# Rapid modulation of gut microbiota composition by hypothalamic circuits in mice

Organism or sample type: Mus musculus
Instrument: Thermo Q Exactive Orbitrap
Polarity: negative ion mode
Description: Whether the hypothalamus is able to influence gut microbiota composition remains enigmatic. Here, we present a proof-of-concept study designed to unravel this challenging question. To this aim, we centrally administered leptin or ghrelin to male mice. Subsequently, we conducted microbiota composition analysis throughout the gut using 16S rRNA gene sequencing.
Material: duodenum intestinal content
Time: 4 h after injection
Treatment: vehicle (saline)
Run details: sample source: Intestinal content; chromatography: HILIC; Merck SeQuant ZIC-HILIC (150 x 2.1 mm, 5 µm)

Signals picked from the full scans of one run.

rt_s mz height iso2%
1619 144.979 3.2e4 -
1622 317.830 1.0e5 -
1622 347.861 7.8e4 -
1622 102.021 4.7e4 -
1622 304.236 4.1e4 -
1622 120.902 2.5e4 -
1625 182.998 1.9e5 -
1625 146.973 8.3e4 -
1625 183.005 6.7e4 -
1625 139.874 4.8e4 -
1625 153.032 4.7e4 -
1625 157.972 3.6e4 -
1625 171.007 3.6e4 -
1625 299.931 3.4e4 -
1625 186.892 3.2e4 -
1629 235.954 5.2e5 -
1629 112.991 6.0e4 -
1629 316.910 4.7e4 -
1632 215.881 2.0e5 -
1632 213.884 1.9e5 -
1632 187.855 8.0e4 -
1635 91.027 3.4e5 -
1635 146.961 7.4e4 -
1635 190.856 3.4e4 -
1638 182.983 2.6e5 -
1638 157.977 1.9e5 -
1638 209.935 4.1e4 -
1638 191.930 3.5e4 -
1641 161.877 7.3e5 -
1641 132.869 6.5e5 -
1641 141.869 4.7e5 -
1641 208.935 3.2e5 -
1641 316.921 2.4e5 -
1641 291.899 7.5e4 -
1641 417.873 5.7e4 -
1641 187.099 5.2e4 -
1641 163.930 4.2e4 -
1641 266.925 3.7e4 -
1641 185.896 3.2e4 -
1641 183.057 2.8e4 -
1645 187.871 1.2e5 -
1645 91.991 7.7e4 -
1645 295.820 4.7e4 -
1645 238.932 3.3e4 -
1648 116.930 2.3e5 -
1648 319.828 3.3e4 -
1651 91.019 6.3e4 -
1651 136.036 4.0e4 -
1651 283.264 3.1e4 -
1651 284.838 3.0e4 -
1654 210.932 1.4e5 -
1654 236.954 6.0e4 -
1654 90.988 4.5e4 -
1654 129.937 3.6e4 -
1654 171.067 2.4e4 -
1657 182.983 2.6e5 -
1657 182.998 2.2e5 -
1657 163.874 1.3e5 -
1657 305.876 8.8e4 -
1657 145.863 6.0e4 -
1657 228.902 5.1e4 -
1657 100.934 4.8e4 -
1657 292.896 3.7e4 -
1657 306.076 3.4e4 -
1657 91.030 3.0e4 -
1661 188.862 4.5e5 -
1661 289.902 2.0e5 -
1661 187.853 1.0e5 -
1661 136.911 9.9e4 -
1661 199.888 9.2e4 -
1661 401.899 8.0e4 -
1661 183.005 7.7e4 -
1661 183.849 5.8e4 -
1661 183.055 4.7e4 -
1664 249.892 3.6e4 -
1667 390.854 5.6e4 -
1667 117.930 4.1e4 -
1667 188.859 3.6e4 -
1667 336.816 3.0e4 -
1670 363.835 5.9e4 -
1673 128.879 6.9e4 -
1673 153.901 5.1e4 -
1673 403.307 4.0e4 -
1673 125.037 4.0e4 -
1673 246.927 3.1e4 -
1677 68.996 7.8e5 -
1677 180.901 2.4e5 -
1677 182.981 2.0e5 -
1677 159.846 1.1e5 -
1677 187.942 7.9e4 -
1677 293.823 4.6e4 -
1677 154.016 2.3e4 -
1680 197.890 2.3e5 -
1680 262.883 1.2e5 -
1680 219.846 1.2e5 -
1680 187.870 9.9e4 -
1680 374.880 8.0e4 -
1680 267.848 7.0e4 -
1680 349.858 6.1e4 -
1680 189.871 6.0e4 -
1680 159.079 4.7e4 -
1680 160.880 3.9e4 -
1680 117.057 3.6e4 -
1680 262.937 3.6e4 -
1680 200.955 2.6e4 -
1683 231.944 6.3e5 -
1683 166.834 2.6e5 -
1683 172.869 1.6e5 -
1683 186.865 1.5e5 -
1683 221.843 8.5e4 -
1683 264.880 7.8e4 -
1683 235.865 7.1e4 -
1683 132.031 7.0e4 -
1683 91.991 6.4e4 -
1683 144.031 6.4e4 -
1683 205.840 6.1e4 -
1683 224.828 6.1e4 -
1683 187.109 5.3e4 -
1683 229.937 5.0e4 -
1683 102.021 4.9e4 -
1683 136.896 4.6e4 -
1683 113.026 4.5e4 -
1683 201.125 4.2e4 -
1683 165.020 4.1e4 -
1683 222.896 3.7e4 -
1683 289.067 3.6e4 -
1683 154.882 3.2e4 -
1683 251.838 2.9e4 -
1686 68.996 8.2e5 -
1686 91.028 2.7e5 -
1686 115.016 3.8e4 -
1690 112.991 7.9e4 -
1690 265.851 7.9e4 -
1690 249.922 7.1e4 -
1690 193.855 6.7e4 -
1690 237.861 6.4e4 -
1690 192.856 4.9e4 -
1690 220.927 4.5e4 -
1690 282.841 3.7e4 -
1690 136.036 3.4e4 -
1690 185.846 2.7e4 -
1693 143.866 2.9e5 -
1693 135.922 2.4e5 -
1693 232.932 7.4e4 -
1693 322.839 5.5e4 -
1693 181.901 4.9e4 -
1693 338.813 3.9e4 -
1693 306.076 3.8e4 -
1696 218.877 2.4e5 -
1696 62.985 6.0e4 -
1696 181.038 4.3e4 -
1696 148.981 2.6e4 -
1699 61.986 8.5e4 -
1699 304.236 5.2e4 -
1699 280.854 4.5e4 -
1699 115.041 4.5e4 -
1699 110.026 3.7e4 -
1703 259.816 4.4e5 -
1703 170.872 2.2e5 -
1703 256.822 8.3e4 -
1703 144.068 4.6e4 -
1703 307.873 4.4e4 -
1703 260.816 3.6e4 -
1703 104.036 3.6e4 -
1706 154.929 5.3e4 -
1706 94.012 4.1e4 -
1706 282.941 3.4e4 -
1706 139.016 2.9e4 -
1709 86.000 8.5e5 -
1709 100.934 3.9e4 -
1712 161.844 2.6e5 -
1712 258.819 7.8e4 -
1712 160.836 5.8e4 -
1712 182.924 5.3e4 -
1712 91.991 5.3e4 -
1712 195.877 4.7e4 -
1712 153.901 4.0e4 -
1712 204.932 3.5e4 -
1712 232.046 3.3e4 -
1715 191.929 4.7e4 -
1715 171.007 3.4e4 -
1715 183.010 3.1e4 -
1719 182.982 3.1e5 -
1719 126.882 1.2e5 -
1719 332.895 1.1e5 -
1719 187.873 9.6e4 -
1719 182.898 8.1e4 -
1719 146.974 7.5e4 -
1719 92.011 6.4e4 -
1719 137.000 4.1e4 -
1719 158.992 3.7e4 -
1719 201.125 2.4e4 -
1722 158.848 4.9e5 -
1722 216.881 1.8e5 -
1722 261.813 5.5e4 -
1722 320.842 5.2e4 -
1722 222.830 5.2e4 -
1722 162.833 5.1e4 -
1722 128.012 4.2e4 -
1722 238.858 3.4e4 -
1722 246.927 2.9e4 -
1722 61.975 2.4e4 -
1725 182.982 2.8e5 -
1725 91.015 8.2e4 -
1725 165.838 6.6e4 -
1725 299.919 2.9e4 -
1728 220.873 9.6e4 -
1728 125.874 5.4e4 -
1728 91.020 5.1e4 -
1728 514.284 3.8e4 -
1728 100.005 3.3e4 -
1731 194.083 3.6e4 -
1731 155.047 3.2e4 -
1731 123.021 3.2e4 -
1735 160.836 5.2e4 -
1735 135.021 3.8e4 -
1735 187.109 3.2e4 -
1735 144.046 2.4e4 -
1738 132.993 6.7e5 -
1738 253.827 7.7e4 -
1738 210.843 4.4e4 -
1738 174.042 3.3e4 -
1738 138.908 3.3e4 -
1738 113.026 3.2e4 -
1738 121.953 3.0e4 -
1738 154.882 3.0e4 -
1738 130.088 2.4e4 -
1738 222.903 2.2e4 -
1741 91.028 2.4e5 -
1741 237.950 3.1e4 -
1744 207.838 6.0e4 -
1744 423.275 4.0e4 -
1744 161.012 4.0e4 -
1744 125.037 3.6e4 -
1747 119.950 4.8e4 -
1747 233.930 2.9e4 -
1751 182.983 3.0e5 -
1751 154.920 3.2e4 -
1754 90.981 2.1e5 -
1754 92.035 4.2e4 -
1754 92.011 4.2e4 -
1754 121.042 2.9e4 -
1757 91.028 2.1e5 -
1757 112.017 3.1e4 -
1757 453.303 2.9e4 -
1760 193.036 3.4e4 -
1760 451.270 3.2e4 -
1760 255.010 2.9e4 -
1760 362.973 2.6e4 -
1763 71.014 2.7e5 -
1763 183.005 1.1e5 -
1763 219.015 3.8e4 -
1763 154.933 3.6e4 -
1763 100.005 3.2e4 -
1763 289.067 3.1e4 -
1767 154.929 3.6e4 -
1767 742.540 2.4e4 -
1767 146.029 2.0e4 -
1770 112.991 8.5e4 -
1770 150.002 4.3e4 -
1770 304.236 3.0e4 -
1770 191.108 2.9e4 -
1773 279.961 3.4e4 -
1776 124.985 4.3e5 -
1776 90.981 1.8e5 -
1776 180.924 3.1e4 -
1776 62.001 3.0e4 -
1779 91.001 7.9e5 -
1779 146.961 5.2e4 -
1779 137.000 3.1e4 -
1779 144.979 2.2e4 -
1779 336.816 2.0e4 -
1783 132.869 6.4e5 -
1783 82.946 7.1e4 -
1783 112.983 6.8e4 -
1783 182.974 6.0e4 -
1783 229.013 5.7e4 -
1783 194.083 2.9e4 -
1783 403.306 2.8e4 -
1783 101.026 2.7e4 -
1786 228.985 2.3e5 -
1786 63.993 1.0e5 -
1786 92.011 3.6e4 -
1786 94.012 3.6e4 -
1786 141.032 3.2e4 -
1786 110.977 3.2e4 -
1786 148.045 3.1e4 -
1786 236.005 2.9e4 -
1786 122.977 2.6e4 -
1786 190.974 1.9e4 -
1786 82.030 1.4e4 -
1789 332.916 3.7e4 -
1792 137.000 4.6e4 -
1795 138.032 8.8e4 -
1795 119.950 3.6e4 -
1795 375.276 3.2e4 -
1795 99.010 2.7e4 -
1795 145.016 2.1e4 -
1795 213.880 1.9e4 -
1799 183.055 6.8e4 -
1799 325.239 2.1e4 -
1802 83.026 4.0e5 -
1802 112.991 7.8e4 -
1802 91.991 4.6e4 -
1805 90.981 1.4e5 -
1805 182.922 7.2e4 -
1805 98.026 3.3e4 -
1805 253.835 2.7e4 -
1805 132.948 1.4e4 -
1808 183.020 2.7e4 -
1808 127.053 2.4e4 -
1808 61.975 1.5e4 -
1812 128.934 8.7e5 -
1812 227.093 3.4e4 -
1812 121.953 3.1e4 -
1812 200.032 3.0e4 -
1812 187.026 2.9e4 -
1812 166.055 2.5e4 -
1812 150.032 2.4e4 -
1812 119.987 2.2e4 -
1815 94.926 5.2e5 -
1815 212.980 3.2e4 -
1815 177.914 2.5e4 -
1818 83.026 4.5e5 -
1818 82.972 4.0e5 -
1818 137.919 1.6e5 -
1818 69.009 7.8e4 -
1818 140.011 6.0e4 -
1818 150.002 4.0e4 -
1818 193.036 3.0e4 -
1821 72.993 7.5e4 -
1821 154.882 4.6e4 -
1821 251.838 3.5e4 -
1821 119.026 1.8e4 -
1825 66.010 4.3e5 -
1825 135.972 3.1e5 -
1825 247.989 3.3e4 -
1825 154.933 2.9e4 -
1825 113.026 2.7e4 -
1825 103.041 2.7e4 -
1825 152.011 1.9e4 -
1828 132.993 7.7e5 -
1828 132.869 6.7e5 -
1828 182.983 3.9e5 -
1828 91.028 1.6e5 -
1828 121.042 4.4e4 -
1828 134.977 4.2e4 -
1828 353.201 3.7e4 -
1828 174.042 3.4e4 -
1828 122.037 3.3e4 -
1828 177.042 3.0e4 -
1828 144.031 2.8e4 -
1828 219.015 2.6e4 -
1828 202.930 2.6e4 -
1828 101.025 2.2e4 -
1831 297.985 2.3e4 -
1834 90.981 1.6e5 -
1834 146.973 4.8e4 -
1834 228.902 4.5e4 -
1834 155.000 4.3e4 -
1834 167.047 3.1e4 -
1834 168.031 2.1e4 -
1834 164.892 1.9e4 -
1834 311.794 1.9e4 -
1838 175.062 3.4e4 -
1838 181.038 2.9e4 -
1838 322.839 2.5e4 -
1841 101.982 3.6e4 -
1841 112.955 2.1e4 -
1841 143.072 1.8e4 -
1844 112.983 6.2e4 -
1844 119.950 3.9e4 -
1844 166.055 2.8e4 -
1844 73.971 2.2e4 -
1847 135.021 5.7e4 -
1847 68.014 3.2e4 -
1847 209.067 2.4e4 -
1847 146.022 2.1e4 -
1847 162.846 1.9e4 -
1851 123.936 2.8e4 -
1851 109.017 2.0e4 -
1851 383.143 1.4e4 -
1854 182.982 3.5e5 -
1854 200.932 3.1e4 -
1854 156.068 2.4e4 -
1857 72.943 1.1e5 -
1857 138.032 1.1e5 -
1857 194.083 2.7e4 -
1857 128.996 1.9e4 -
1860 162.843 8.8e4 -
1860 186.043 2.4e4 -
1864 140.987 8.4e4 -
1864 183.058 5.7e4 -
1864 112.897 3.3e4 -
1864 193.036 2.7e4 -
1864 362.973 2.5e4 -
1864 205.840 2.5e4 -
1867 128.037 6.7e5 -
1867 182.922 6.5e4 -
1867 256.822 3.1e4 -
